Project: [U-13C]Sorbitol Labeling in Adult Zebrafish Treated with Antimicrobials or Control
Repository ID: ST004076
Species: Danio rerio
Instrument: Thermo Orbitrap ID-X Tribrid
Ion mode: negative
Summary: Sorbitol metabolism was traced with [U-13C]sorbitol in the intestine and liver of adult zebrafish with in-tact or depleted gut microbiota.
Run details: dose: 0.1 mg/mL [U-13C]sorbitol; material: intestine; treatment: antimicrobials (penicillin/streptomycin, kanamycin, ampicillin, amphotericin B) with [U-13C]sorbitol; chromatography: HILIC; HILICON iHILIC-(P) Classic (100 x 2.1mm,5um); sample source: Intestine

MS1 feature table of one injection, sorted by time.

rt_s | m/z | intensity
117 | 82.041 | 4.8e3
117 | 157.050 | 6.9e4
117 | 100.933 | 2.2e4
117 | 175.061 | 1.7e4
117 | 497.273 | 8.6e3
117 | 305.248 | 8.1e3
117 | 581.365 | 8.0e3
117 | 175.097 | 7.5e3
117 | 267.104 | 6.7e3
117 | 399.148 | 6.5e3
117 | 123.980 | 5.2e3
117 | 414.195 | 4.4e3
118 | 78.959 | 3.8e4
118 | 506.325 | 2.5e4
118 | 180.033 | 1.9e4
118 | 350.164 | 1.6e4
118 | 121.031 | 1.5e4
118 | 531.521 | 8.8e3
118 | 291.110 | 7.1e3
118 | 188.101 | 6.4e3
118 | 268.031 | 5.3e3
118 | 169.087 | 5.3e3
118 | 105.989 | 5.2e3
118 | 172.098 | 4.9e3
118 | 190.054 | 4.6e3
118 | 241.144 | 4.5e3
118 | 172.958 | 4.4e3
118 | 96.970 | 8.0e4
118 | 531.262 | 2.9e4
118 | 482.316 | 1.8e4
118 | 146.025 | 1.6e4
118 | 101.024 | 1.3e4
118 | 543.300 | 1.1e4
118 | 86.000 | 8.8e3
118 | 549.301 | 8.2e3
118 | 252.055 | 7.2e3
118 | 249.099 | 6.9e3
118 | 298.111 | 6.5e3
118 | 166.054 | 6.4e3
118 | 531.079 | 6.1e3
118 | 404.174 | 6.0e3
118 | 113.061 | 5.8e3
118 | 99.009 | 5.7e3
118 | 113.024 | 5.6e3
118 | 406.191 | 5.6e3
118 | 165.019 | 5.5e3
118 | 324.021 | 5.3e3
118 | 378.196 | 5.0e3
118 | 229.037 | 4.9e3
118 | 487.274 | 4.9e3
118 | 172.901 | 4.8e3
118 | 374.164 | 4.1e3
119 | 242.049 | 3.8e4
119 | 180.030 | 3.0e4
119 | 458.222 | 1.4e4
119 | 76.970 | 1.4e4
119 | 514.306 | 1.3e4
119 | 171.066 | 1.2e4
119 | 68.996 | 9.2e3
119 | 105.019 | 9.1e3
119 | 466.330 | 8.3e3
119 | 201.124 | 6.8e3
119 | 274.112 | 6.6e3
119 | 178.051 | 6.0e3
119 | 428.211 | 5.9e3
119 | 185.118 | 5.9e3
119 | 426.196 | 4.4e3
119 | 99.006 | 4.1e3
119 | 436.283 | 6.0e4
119 | 516.280 | 4.3e4
119 | 270.101 | 3.6e4
119 | 289.101 | 3.2e4
119 | 151.043 | 2.9e4
119 | 256.236 | 2.8e4
119 | 496.268 | 2.5e4
119 | 462.299 | 2.0e4
119 | 121.031 | 1.9e4
119 | 331.141 | 1.7e4
119 | 227.129 | 1.5e4
119 | 147.030 | 1.3e4
119 | 83.025 | 1.3e4
119 | 238.075 | 8.9e3
119 | 189.113 | 7.3e3
119 | 135.971 | 6.2e3
119 | 173.045 | 5.2e3
119 | 304.112 | 6.5e4
119 | 80.917 | 7.8e3
119 | 329.126 | 7.3e3
119 | 450.299 | 6.4e3
119 | 318.138 | 6.4e3
119 | 474.217 | 5.7e3
119 | 147.066 | 5.0e3
119 | 120.035 | 4.6e3
119 | 80.965 | 4.1e3
120 | 464.314 | 3.3e4
120 | 153.473 | 3.0e4
120 | 546.284 | 1.6e4
120 | 390.294 | 9.9e3
120 | 111.020 | 9.8e3
120 | 135.030 | 8.7e3
120 | 80.975 | 7.6e3
120 | 217.003 | 7.2e4
120 | 478.294 | 7.1e4
120 | 334.095 | 5.5e4
120 | 335.087 | 1.8e4
120 | 546.319 | 1.7e4
120 | 381.192 | 1.3e4
120 | 454.227 | 1.2e4
120 | 87.003 | 1.1e4
120 | 818.591 | 1.1e4
120 | 467.298 | 1.1e4
120 | 384.185 | 8.5e3
120 | 283.109 | 8.3e3
120 | 199.061 | 6.6e3
120 | 277.156 | 4.7e3
120 | 291.156 | 4.3e3
121 | 524.300 | 1.3e5
121 | 547.294 | 1.1e5
121 | 613.303 | 4.3e4
121 | 494.325 | 2.1e4
121 | 444.090 | 1.9e4
121 | 532.341 | 1.9e4
121 | 265.148 | 1.6e4
121 | 305.116 | 1.4e4
121 | 380.175 | 1.1e4
121 | 199.097 | 1.0e4
121 | 329.239 | 9.9e3
121 | 309.280 | 8.4e3
121 | 269.249 | 7.3e3
121 | 498.308 | 6.9e3
121 | 209.055 | 6.8e3
121 | 161.045 | 5.5e3
121 | 327.180 | 5.3e3
121 | 345.156 | 5.2e3
121 | 265.094 | 4.9e3
121 | 228.033 | 5.1e4
121 | 397.187 | 2.4e4
121 | 180.033 | 2.3e4
121 | 254.049 | 1.5e4
121 | 256.065 | 1.4e4
121 | 599.320 | 1.4e4
121 | 117.019 | 1.0e4
121 | 169.017 | 1.0e4
121 | 228.081 | 9.3e3
121 | 130.059 | 7.0e3
121 | 444.198 | 6.8e3
121 | 250.075 | 5.0e3
121 | 453.282 | 6.9e4
121 | 266.588 | 4.7e4
121 | 500.285 | 3.5e4
121 | 334.133 | 1.4e4
121 | 169.098 | 1.2e4
121 | 174.956 | 1.1e4
121 | 346.133 | 9.6e3
121 | 342.138 | 9.0e3
121 | 123.980 | 7.6e3
121 | 384.148 | 7.1e3
121 | 135.945 | 6.7e3
121 | 351.101 | 6.5e3
121 | 116.035 | 6.5e3
121 | 114.936 | 4.5e3
122 | 349.106 | 7.5e4
122 | 409.236 | 4.1e4
122 | 234.080 | 3.4e4
122 | 264.091 | 3.0e4
122 | 156.001 | 2.4e4
122 | 121.029 | 1.3e4
122 | 512.268 | 1.1e4
122 | 370.169 | 1.0e4
122 | 239.129 | 9.3e3
122 | 531.521 | 8.7e3
122 | 308.118 | 8.5e3
122 | 102.056 | 6.9e3
122 | 250.111 | 6.7e3
122 | 537.234 | 5.7e3
122 | 174.899 | 4.7e3
122 | 95.951 | 4.6e3
122 | 156.005 | 1.5e4
122 | 118.927 | 8.1e3
122 | 138.019 | 6.4e3
122 | 430.190 | 6.0e3
122 | 434.239 | 5.3e3
122 | 242.966 | 5.2e3
123 | 136.991 | 1.4e4
123 | 296.096 | 1.0e4
123 | 267.586 | 7.4e3
123 | 355.187 | 6.6e3
123 | 363.168 | 5.7e3
123 | 459.226 | 5.7e3
123 | 229.155 | 4.4e3
123 | 330.138 | 8.5e4
123 | 248.973 | 5.5e4
123 | 162.982 | 4.4e4
123 | 290.106 | 4.2e4
123 | 548.298 | 3.2e4
123 | 531.253 | 2.3e4
123 | 531.350 | 2.2e4
123 | 514.294 | 1.9e4
123 | 429.079 | 1.8e4
123 | 531.364 | 1.5e4
123 | 208.062 | 1.5e4
123 | 378.159 | 1.4e4
123 | 404.174 | 1.2e4
123 | 162.023 | 1.1e4
123 | 524.278 | 8.5e3
123 | 302.221 | 6.8e3
123 | 466.329 | 6.6e3
123 | 137.024 | 6.6e3
123 | 484.239 | 5.4e3
123 | 243.052 | 5.3e3
124 | 531.269 | 5.3e4
124 | 437.267 | 4.3e4
124 | 328.122 | 2.1e4
124 | 132.951 | 1.2e4
124 | 477.282 | 1.1e4
124 | 259.580 | 1.0e4
124 | 531.427 | 9.1e3
124 | 132.923 | 8.1e3
124 | 398.190 | 8.1e3
124 | 499.273 | 8.0e3
124 | 201.113 | 7.6e3
124 | 163.040 | 6.8e3
124 | 530.858 | 5.5e3
124 | 180.033 | 2.3e4
124 | 518.288 | 2.2e4
124 | 392.211 | 1.2e4
124 | 329.152 | 1.0e4
124 | 538.313 | 9.8e3
124 | 466.227 | 7.8e3
124 | 883.532 | 6.9e3
124 | 885.548 | 6.6e3
124 | 241.144 | 6.2e3
124 | 167.071 | 6.0e3
124 | 189.077 | 5.5e3
124 | 177.092 | 5.1e3
124 | 466.294 | 3.6e4
124 | 790.539 | 3.1e4
124 | 531.256 | 2.2e4
124 | 131.035 | 2.1e4
124 | 267.090 | 1.9e4
124 | 531.357 | 1.8e4
124 | 105.970 | 1.7e4
124 | 117.056 | 1.6e4
124 | 582.378 | 1.3e4
124 | 94.990 | 1.0e4
124 | 390.195 | 9.8e3
124 | 526.306 | 8.8e3
124 | 530.783 | 6.2e3
124 | 817.579 | 5.6e3
124 | 332.134 | 5.6e3
124 | 123.902 | 4.9e3
124 | 185.155 | 4.9e3
124 | 378.195 | 4.1e3
125 | 151.043 | 4.8e4
125 | 476.278 | 3.7e4
125 | 350.098 | 2.3e4
125 | 121.031 | 1.9e4
125 | 129.092 | 1.5e4
125 | 546.281 | 1.5e4
125 | 421.225 | 7.8e3
125 | 536.302 | 5.7e3
125 | 169.087 | 4.6e3
125 | 406.191 | 4.5e3
125 | 313.164 | 4.2e3
125 | 244.965 | 4.1e3
125 | 376.143 | 1.2e4
125 | 221.068 | 1.1e4
125 | 241.217 | 1.1e4
125 | 292.122 | 1.1e4
125 | 767.542 | 8.6e3
125 | 79.957 | 8.5e3
125 | 291.110 | 5.1e3
125 | 173.045 | 5.1e3
125 | 199.134 | 4.4e3
125 | 531.684 | 4.3e3
125 | 358.133 | 4.3e3
126 | 115.040 | 8.5e3
126 | 834.528 | 8.3e3
126 | 487.274 | 5.6e3
126 | 764.522 | 2.3e4
126 | 156.998 | 2.3e4
126 | 130.944 | 1.8e4
126 | 121.039 | 1.5e4
126 | 280.086 | 1.5e4
126 | 427.179 | 1.5e4
126 | 105.970 | 9.0e3
126 | 533.330 | 7.3e3
126 | 96.960 | 6.7e3
126 | 473.258 | 5.9e3
126 | 510.286 | 5.7e3
126 | 400.180 | 5.6e3
126 | 450.298 | 5.3e3
126 | 171.102 | 2.4e4
126 | 227.201 | 1.3e4
126 | 350.108 | 9.3e3
126 | 348.148 | 8.0e3
126 | 348.185 | 7.7e3
126 | 95.951 | 4.7e3
127 | 746.512 | 2.1e4
127 | 766.538 | 1.1e4
127 | 272.096 | 1.1e4
127 | 170.997 | 8.8e3
127 | 275.593 | 8.4e3
127 | 183.992 | 5.8e3
127 | 361.152 | 5.8e3
127 | 236.105 | 4.9e3
127 | 762.507 | 8.3e4
127 | 311.169 | 7.3e4
127 | 245.049 | 4.7e4
127 | 531.350 | 2.1e4
127 | 326.187 | 1.7e4
127 | 159.066 | 1.6e4
127 | 88.004 | 1.5e4
127 | 765.526 | 1.4e4
127 | 201.025 | 1.3e4
127 | 742.539 | 1.2e4
127 | 786.507 | 1.1e4
127 | 517.300 | 1.1e4
127 | 441.224 | 9.4e3
127 | 239.140 | 8.0e3
127 | 154.087 | 6.5e3
127 | 335.098 | 6.1e3
127 | 194.045 | 5.8e3
127 | 99.009 | 5.8e3
128 | 532.321 | 8.1e4
128 | 389.291 | 3.2e4
128 | 117.929 | 2.7e4
128 | 514.307 | 1.3e4
128 | 507.328 | 1.0e4
128 | 199.061 | 9.7e3
128 | 346.169 | 9.3e3
128 | 438.299 | 8.9e3
128 | 238.108 | 6.7e3
128 | 269.248 | 6.7e3
128 | 110.025 | 6.5e3
128 | 537.234 | 6.1e3
128 | 120.035 | 6.0e3
128 | 416.211 | 5.7e3
128 | 116.035 | 5.6e3
128 | 229.037 | 5.5e3
128 | 187.134 | 5.3e3
128 | 180.033 | 2.2e4
128 | 185.082 | 1.6e4
128 | 145.050 | 1.6e4
128 | 116.072 | 8.0e3
128 | 252.055 | 7.9e3
128 | 438.195 | 7.8e3
128 | 739.510 | 6.8e3
128 | 135.971 | 5.4e3
129 | 788.523 | 1.6e4
129 | 75.009 | 1.2e4
129 | 240.969 | 9.5e3
129 | 99.020 | 8.0e3
129 | 80.965 | 6.4e3
129 | 166.054 | 6.2e3
129 | 121.041 | 5.9e3
129 | 85.029 | 5.0e3
129 | 99.045 | 4.9e3
129 | 139.007 | 4.0e3
129 | 173.425 | 1.7e4
129 | 115.076 | 1.4e4
129 | 199.170 | 1.1e4
129 | 211.061 | 1.1e4
129 | 508.341 | 1.1e4
129 | 102.056 | 6.8e3
129 | 135.945 | 5.8e3
129 | 740.522 | 5.3e3
129 | 218.006 | 5.0e3
129 | 114.936 | 4.9e3
129 | 128.035 | 1.6e4
129 | 96.960 | 8.5e3
129 | 157.006 | 8.4e3
129 | 141.019 | 7.1e3
129 | 391.020 | 4.2e3
129 | 291.110 | 3.9e3
130 | 112.051 | 2.3e4
130 | 179.046 | 2.0e4
130 | 357.175 | 6.5e3
130 | 531.385 | 5.9e3
130 | 495.329 | 5.2e3
130 | 143.035 | 3.0e4
130 | 131.071 | 1.1e4
130 | 155.071 | 9.1e3
130 | 577.373 | 8.6e3
130 | 239.129 | 6.8e3
130 | 227.092 | 4.9e3
130 | 222.061 | 4.4e3
131 | 736.492 | 1.9e4
131 | 738.507 | 1.5e4
131 | 309.171 | 5.0e3
131 | 193.108 | 1.0e4
131 | 467.297 | 8.0e3
131 | 483.115 | 6.5e3
131 | 743.543 | 6.0e3
131 | 239.092 | 4.3e3
132 | 121.031 | 2.0e4
132 | 714.507 | 2.0e4
132 | 555.272 | 6.9e3
132 | 531.365 | 6.6e3
132 | 389.163 | 5.1e3
